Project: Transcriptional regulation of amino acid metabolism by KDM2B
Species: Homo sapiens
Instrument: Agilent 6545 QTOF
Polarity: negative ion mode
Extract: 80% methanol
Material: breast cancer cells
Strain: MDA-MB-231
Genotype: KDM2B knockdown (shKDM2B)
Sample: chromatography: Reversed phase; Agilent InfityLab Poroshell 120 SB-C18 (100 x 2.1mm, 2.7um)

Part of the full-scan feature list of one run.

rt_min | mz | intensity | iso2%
16.13 | 439.1188 | 2.3e5 | -
16.13 | 129.0198 | 5.6e4 | -
16.13 | 345.0614 | 4.8e4 | -
16.13 | 251.9690 | 3.7e4 | -
16.14 | 365.0240 | 3.9e4 | -
16.14 | 384.9933 | 3.6e4 | -
16.15 | 333.1351 | 1.2e5 | -
16.18 | 307.1584 | 1.3e5 | -
16.19 | 317.1868 | 1.1e5 | -
16.19 | 160.9752 | 4.2e4 | -
16.20 | 371.2435 | 7.3e4 | -
16.20 | 229.1806 | 6.2e4 | -
16.21 | 355.1951 | 5.4e4 | -
16.21 | 255.1963 | 4.7e4 | -
16.21 | 343.2129 | 3.7e4 | -
16.24 | 415.3188 | 3.3e5 | -
16.24 | 287.2231 | 1.3e5 | -
16.24 | 409.1083 | 4.2e4 | -
16.24 | 348.0597 | 4.1e4 | -
16.25 | 427.0993 | 2.2e5 | -
16.25 | 473.1042 | 5.8e4 | -
16.26 | 313.2391 | 7.5e4 | -
16.26 | 277.1919 | 4.5e4 | -
16.27 | 182.8957 | 3.7e4 | -
16.28 | 379.2162 | 6.9e4 | -
16.31 | 313.1577 | 6.4e4 | -
16.33 | 269.2125 | 2.9e5 | -
16.33 | 517.1286 | 6.3e4 | -
16.33 | 146.0111 | 5.2e4 | -
16.33 | 315.2175 | 4.1e4 | -
16.33 | 221.9467 | 3.8e4 | -
16.33 | 601.0308 | 3.7e4 | -
16.33 | 413.0250 | 3.7e4 | -
16.34 | 512.2994 | 1.1e5 | -
16.37 | 161.0231 | 4.2e4 | -
16.39 | 305.1758 | 6.0e4 | -
16.39 | 146.0303 | 3.7e4 | -
16.43 | 163.0387 | 8.7e4 | -
16.43 | 397.1386 | 8.3e4 | -
16.43 | 365.1406 | 4.0e4 | -
16.45 | 273.1270 | 5.8e4 | -
16.46 | 271.2277 | 2.8e5 | -
16.47 | 451.0382 | 4.0e4 | -
16.47 | 449.0058 | 3.9e4 | -
16.48 | 247.0584 | 2.1e5 | -
16.48 | 146.0110 | 4.3e4 | -
16.48 | 311.2231 | 1.7e5 | -
16.50 | 291.0078 | 1.3e5 | -
16.50 | 305.1869 | 4.6e4 | -
16.50 | 221.9466 | 4.3e4 | -
16.51 | 315.2175 | 6.9e4 | -
16.51 | 160.9753 | 4.9e4 | -
16.51 | 222.0249 | 3.7e4 | -
16.52 | 255.1963 | 1.1e5 | -
16.52 | 483.1086 | 9.8e4 | -
16.52 | 201.0219 | 4.7e4 | -
16.53 | 206.0498 | 1.1e5 | -
16.53 | 283.2277 | 6.4e4 | -
16.54 | 299.2225 | 2.0e5 | -
16.55 | 416.3385 | 4.1e4 | -
16.56 | 437.2917 | 7.0e4 | -
16.56 | 391.2858 | 4.9e4 | -
16.57 | 292.0491 | 4.0e4 | -
16.58 | 451.0023 | 3.8e4 | -
16.59 | 247.0584 | 2.2e5 | -
16.59 | 512.2995 | 1.5e5 | -
16.59 | 283.0008 | 3.9e4 | -
16.63 | 503.1309 | 5.4e4 | -
16.63 | 161.0231 | 4.1e4 | -
16.63 | 291.0078 | 1.3e5 | -
16.64 | 146.0303 | 4.1e4 | -
16.65 | 333.0805 | 8.7e4 | -
16.66 | 538.3154 | 1.0e5 | -
16.66 | 288.0769 | 5.2e4 | -
16.67 | 247.0280 | 2.3e5 | -
16.67 | 279.1635 | 7.8e4 | -
16.67 | 371.2436 | 4.6e4 | -
16.70 | 291.0657 | 1.6e5 | -
16.70 | 257.1759 | 7.0e4 | -
16.70 | 479.0337 | 3.6e4 | -
16.73 | 284.2232 | 3.8e4 | -
16.74 | 243.1962 | 1.4e5 | -
16.74 | 329.1699 | 4.6e4 | -
16.75 | 136.9901 | 1.1e5 | -
16.75 | 292.0491 | 4.2e4 | -
16.75 | 403.0018 | 3.8e4 | -
16.76 | 588.2977 | 9.4e4 | -
16.77 | 271.2275 | 3.5e5 | -
16.77 | 363.0722 | 3.7e4 | -
16.78 | 315.2540 | 1.8e5 | -
16.78 | 285.2436 | 6.6e4 | -
16.78 | 445.0119 | 3.6e4 | -
16.79 | 221.9465 | 3.8e4 | -
16.83 | 291.0076 | 1.5e5 | -
16.84 | 630.3884 | 3.7e4 | -
16.85 | 206.0497 | 1.1e5 | -
16.86 | 129.0199 | 5.3e4 | -
16.86 | 277.1919 | 4.1e4 | -
16.87 | 416.3385 | 5.0e4 | -
16.88 | 495.0282 | 3.9e4 | -
